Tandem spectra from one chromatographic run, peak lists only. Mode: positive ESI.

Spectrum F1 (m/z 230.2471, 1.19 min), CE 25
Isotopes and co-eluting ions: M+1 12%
212.2366,"2"
230.2471,"100"

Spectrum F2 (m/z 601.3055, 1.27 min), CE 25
81.0703,"1"
89.0600,"1"
90.9772,"1"
133.0860,"1"
198.9739,"7"
509.2017,"8"
533.2095,"1"
558.2514,"26"
559.2602,"6"
601.3080,"100"

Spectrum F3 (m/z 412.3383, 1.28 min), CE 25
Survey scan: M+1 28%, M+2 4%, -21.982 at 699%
371.1614,"1"
412.3383,"100"

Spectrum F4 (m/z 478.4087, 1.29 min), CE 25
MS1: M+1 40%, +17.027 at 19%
90.9768,"1"
102.1276,"1"
184.0726,"1"
262.9219,"1"
284.2944,"1"
301.8534,"1"
328.3198,"7"
372.3463,"14"
416.3719,"3"
478.4092,"100"

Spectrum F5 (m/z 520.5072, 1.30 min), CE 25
133.0855,"8"
184.0728,"55"
264.2679,"74"
280.2632,"34"
282.2788,"9"
323.1226,"19"
385.0930,"9"
453.0790,"18"
502.4973,"100"
520.5082,"76"

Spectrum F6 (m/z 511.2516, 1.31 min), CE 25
80.9482,"4"
90.9769,"6"
225.1380,"4"
226.1460,"3"
317.0978,"3"
323.1228,"4"
359.1445,"17"
419.2238,"12"
443.0527,"3"
511.2533,"100"

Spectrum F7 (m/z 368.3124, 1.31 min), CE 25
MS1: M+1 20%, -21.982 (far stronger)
368.3124,"100"

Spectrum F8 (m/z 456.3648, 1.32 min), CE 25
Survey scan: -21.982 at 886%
80.9481,"1"
90.9767,"1"
184.0729,"4"
438.3339,"1"
456.3651,"100"

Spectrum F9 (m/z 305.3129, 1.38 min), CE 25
90.9768,"1"
106.9506,"1"
107.9671,"1"
176.0653,"1"
287.3030,"1"
305.3138,"100"

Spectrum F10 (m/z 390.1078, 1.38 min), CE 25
284.2943,"39"
328.3203,"100"
390.1084,"54"

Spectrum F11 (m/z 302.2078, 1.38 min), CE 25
106.0864,"60"
284.2945,"100"

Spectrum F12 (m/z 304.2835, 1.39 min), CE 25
286.3004,"100"

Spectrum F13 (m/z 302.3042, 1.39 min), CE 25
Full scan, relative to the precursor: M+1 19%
284.2940,"1"
302.3045,"100"

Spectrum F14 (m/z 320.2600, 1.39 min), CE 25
320.2550,"100"

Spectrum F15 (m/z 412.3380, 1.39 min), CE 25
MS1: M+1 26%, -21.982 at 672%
371.1625,"1"
412.3384,"100"

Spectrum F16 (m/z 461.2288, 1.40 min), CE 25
80.9479,"6"
90.9767,"7"
119.0853,"4"
256.9038,"4"
262.9241,"3"
301.1419,"3"
324.8925,"26"
329.2577,"5"
392.8814,"3"
461.2290,"100"

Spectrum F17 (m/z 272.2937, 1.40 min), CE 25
90.9768,"1"
91.0543,"1"
254.2474,"8"
272.2937,"100"

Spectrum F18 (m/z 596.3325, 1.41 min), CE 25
86.0967,"3"
184.0728,"100"
596.3351,"4"

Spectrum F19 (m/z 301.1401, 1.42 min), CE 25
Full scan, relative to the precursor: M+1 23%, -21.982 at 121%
245.0782,"1"
301.1402,"100"

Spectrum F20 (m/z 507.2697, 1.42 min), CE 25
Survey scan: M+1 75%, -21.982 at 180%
90.9767,"1"
104.1069,"1"
146.9814,"1"
184.0730,"1"
507.2705,"100"

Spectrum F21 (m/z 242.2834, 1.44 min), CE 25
88.0760,"1"
106.9505,"1"
141.9584,"1"
159.9687,"1"
201.2041,"1"
242.2835,"100"

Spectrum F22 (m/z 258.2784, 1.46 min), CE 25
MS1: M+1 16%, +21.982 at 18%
240.2677,"1"
258.2784,"100"

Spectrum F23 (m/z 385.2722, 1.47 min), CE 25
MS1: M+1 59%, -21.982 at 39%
79.0546,"36"
81.0702,"34"
91.0545,"38"
93.0701,"45"
95.0858,"27"
105.0700,"30"
107.0856,"24"
119.0855,"26"
131.0853,"25"
385.2710,"100"

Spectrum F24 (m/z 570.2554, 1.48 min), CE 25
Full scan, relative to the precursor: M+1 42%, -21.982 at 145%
86.0968,"4"
104.1072,"30"
105.1105,"7"
167.9794,"14"
184.0729,"100"
185.0765,"10"
186.0775,"5"
509.2031,"62"
552.3366,"6"
570.2551,"49"

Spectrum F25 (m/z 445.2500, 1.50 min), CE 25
167.1043,"1"
171.0048,"1"
185.1145,"5"
189.0154,"3"
301.1404,"8"
333.1303,"8"
445.2548,"100"

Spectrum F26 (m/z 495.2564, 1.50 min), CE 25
104.1071,"71"
105.1105,"18"
166.0682,"12"
184.0729,"100"
185.0764,"27"
227.0631,"41"
269.1101,"29"
328.1801,"17"
477.3160,"17"
495.2540,"15"

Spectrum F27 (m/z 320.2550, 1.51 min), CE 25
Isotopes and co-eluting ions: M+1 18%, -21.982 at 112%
320.2553,"100"
320.3032,"10"

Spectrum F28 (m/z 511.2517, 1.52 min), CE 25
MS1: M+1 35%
184.0732,"3"
201.0601,"3"
225.1379,"6"
226.1460,"3"
317.0973,"4"
319.1138,"2"
359.1441,"20"
419.2216,"4"
451.1928,"2"
511.2524,"100"

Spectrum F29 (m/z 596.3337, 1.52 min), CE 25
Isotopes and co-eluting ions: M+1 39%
86.0966,"3"
104.1070,"3"
184.0729,"100"
596.3417,"4"

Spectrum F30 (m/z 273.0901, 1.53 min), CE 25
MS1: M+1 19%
90.9769,"2"
255.2507,"1"
273.0894,"100"

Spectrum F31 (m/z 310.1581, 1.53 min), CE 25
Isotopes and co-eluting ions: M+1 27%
90.9770,"1"
265.2523,"1"
310.1581,"100"

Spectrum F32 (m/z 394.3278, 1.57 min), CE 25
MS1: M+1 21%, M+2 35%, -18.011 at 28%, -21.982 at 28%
80.9480,"1"
82.9450,"1"
89.0598,"1"
90.9766,"1"
135.0026,"1"
195.1221,"1"
298.9357,"2"
325.9479,"1"
358.3423,"1"
394.3283,"100"

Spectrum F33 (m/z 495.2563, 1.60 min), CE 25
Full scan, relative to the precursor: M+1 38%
104.1071,"51"
105.1105,"13"
166.0681,"30"
184.0729,"69"
185.0764,"18"
227.0631,"100"
269.1100,"78"
286.1332,"11"
328.1800,"39"
495.2544,"45"

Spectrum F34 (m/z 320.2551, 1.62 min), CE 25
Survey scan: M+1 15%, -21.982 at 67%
320.2553,"100"

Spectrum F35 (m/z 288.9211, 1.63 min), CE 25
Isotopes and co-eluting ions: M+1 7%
90.9769,"100"
220.9339,"56"

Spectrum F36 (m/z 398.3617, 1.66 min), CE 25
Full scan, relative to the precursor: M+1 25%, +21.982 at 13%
85.0287,"15"
88.0759,"2"
90.9769,"1"
237.2213,"1"
262.0103,"1"
262.9221,"1"
336.3252,"11"
339.2503,"2"
380.3517,"1"
398.3667,"100"

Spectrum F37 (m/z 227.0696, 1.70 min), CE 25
84.9600,"29"
90.9769,"100"
125.9861,"14"
143.9965,"23"
158.9637,"16"
163.0273,"6"
167.0124,"5"
169.0881,"5"
184.0991,"23"
212.1254,"5"

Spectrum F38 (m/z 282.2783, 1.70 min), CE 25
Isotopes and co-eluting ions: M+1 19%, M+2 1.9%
81.0703,"1"
83.0859,"1"
93.0699,"1"
95.0857,"2"
97.1014,"1"
109.1013,"1"
121.1009,"1"
252.2680,"8"
264.2680,"6"
282.2776,"100"

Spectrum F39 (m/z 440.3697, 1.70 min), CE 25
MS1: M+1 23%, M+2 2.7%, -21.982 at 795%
440.3699,"100"

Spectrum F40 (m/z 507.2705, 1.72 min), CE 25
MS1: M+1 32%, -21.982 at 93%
359.1821,"3"
507.2703,"100"

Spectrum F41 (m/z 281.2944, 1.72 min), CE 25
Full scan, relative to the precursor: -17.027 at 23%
252.2682,"1"
281.2943,"100"

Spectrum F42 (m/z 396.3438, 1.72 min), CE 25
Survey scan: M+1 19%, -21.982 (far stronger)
396.3435,"100"

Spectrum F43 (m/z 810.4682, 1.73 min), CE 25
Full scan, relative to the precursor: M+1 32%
86.0967,"3"
104.1071,"3"
184.0729,"100"
810.4680,"23"

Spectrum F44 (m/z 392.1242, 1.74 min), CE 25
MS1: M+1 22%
90.9769,"13"
149.0235,"6"
150.0262,"4"
225.1379,"100"
226.1458,"90"
241.0797,"6"
242.0825,"5"
243.0757,"4"
282.9048,"6"
350.0719,"4"

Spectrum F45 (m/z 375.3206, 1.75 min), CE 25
312.3257,"10"
313.3284,"100"
357.3550,"10"

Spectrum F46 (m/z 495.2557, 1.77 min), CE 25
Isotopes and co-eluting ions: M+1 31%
88.1124,"5"
104.1072,"2"
184.0729,"6"
211.1351,"6"
227.0630,"100"
269.1098,"12"
439.2021,"2"
495.2565,"4"

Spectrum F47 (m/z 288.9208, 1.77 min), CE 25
90.9769,"100"
220.9339,"61"

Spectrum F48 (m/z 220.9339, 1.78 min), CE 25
90.9769,"100"
149.0958,"2"

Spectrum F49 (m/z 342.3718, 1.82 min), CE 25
85.0287,"8"
86.0321,"2"
282.2793,"1"
301.1398,"1"
342.3720,"100"

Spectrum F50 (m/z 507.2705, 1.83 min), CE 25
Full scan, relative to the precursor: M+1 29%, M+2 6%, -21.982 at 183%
507.2704,"100"

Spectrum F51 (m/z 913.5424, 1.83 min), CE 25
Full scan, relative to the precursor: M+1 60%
104.1071,"3"
429.2597,"16"
507.2705,"100"

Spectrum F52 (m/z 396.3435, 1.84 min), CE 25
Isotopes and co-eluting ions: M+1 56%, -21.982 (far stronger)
396.3434,"100"

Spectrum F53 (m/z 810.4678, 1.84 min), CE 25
86.0968,"4"
104.1071,"7"
184.0728,"100"
485.2614,"2"
525.1865,"2"
544.3378,"2"
593.1762,"5"
810.4677,"26"

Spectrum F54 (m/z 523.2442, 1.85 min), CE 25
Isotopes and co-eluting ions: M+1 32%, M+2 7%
86.0968,"2"
184.0728,"100"
185.0764,"23"
523.2446,"93"

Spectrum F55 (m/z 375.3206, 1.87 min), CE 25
90.9766,"5"
312.3248,"11"
313.3284,"100"
357.3558,"10"

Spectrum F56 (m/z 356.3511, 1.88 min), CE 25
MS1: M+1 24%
338.3410,"1"
356.3511,"100"

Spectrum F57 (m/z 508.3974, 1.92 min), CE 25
102.1279,"100"
104.1072,"28"
184.0729,"38"
360.1839,"20"

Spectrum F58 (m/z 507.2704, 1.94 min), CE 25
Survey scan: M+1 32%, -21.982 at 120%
359.1819,"1"
507.2704,"100"

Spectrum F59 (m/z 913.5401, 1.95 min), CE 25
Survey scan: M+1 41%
104.1071,"6"
301.1397,"4"
429.2598,"47"
507.2707,"100"

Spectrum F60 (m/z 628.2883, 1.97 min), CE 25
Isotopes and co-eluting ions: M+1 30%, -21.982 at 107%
86.0955,"5"
203.0075,"37"
206.0548,"4"
262.0809,"49"
290.0069,"8"
525.1890,"100"
526.2584,"6"
560.3020,"10"
587.1589,"8"
628.2888,"22"

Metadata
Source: Homo sapiens
Instrument: ABI Sciex 6600 TripleTOF
Study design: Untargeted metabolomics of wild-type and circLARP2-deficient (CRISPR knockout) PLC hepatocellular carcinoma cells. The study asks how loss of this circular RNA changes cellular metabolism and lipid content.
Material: Cultured cells
Strain: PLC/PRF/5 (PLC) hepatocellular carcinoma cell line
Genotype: wild type
Sample: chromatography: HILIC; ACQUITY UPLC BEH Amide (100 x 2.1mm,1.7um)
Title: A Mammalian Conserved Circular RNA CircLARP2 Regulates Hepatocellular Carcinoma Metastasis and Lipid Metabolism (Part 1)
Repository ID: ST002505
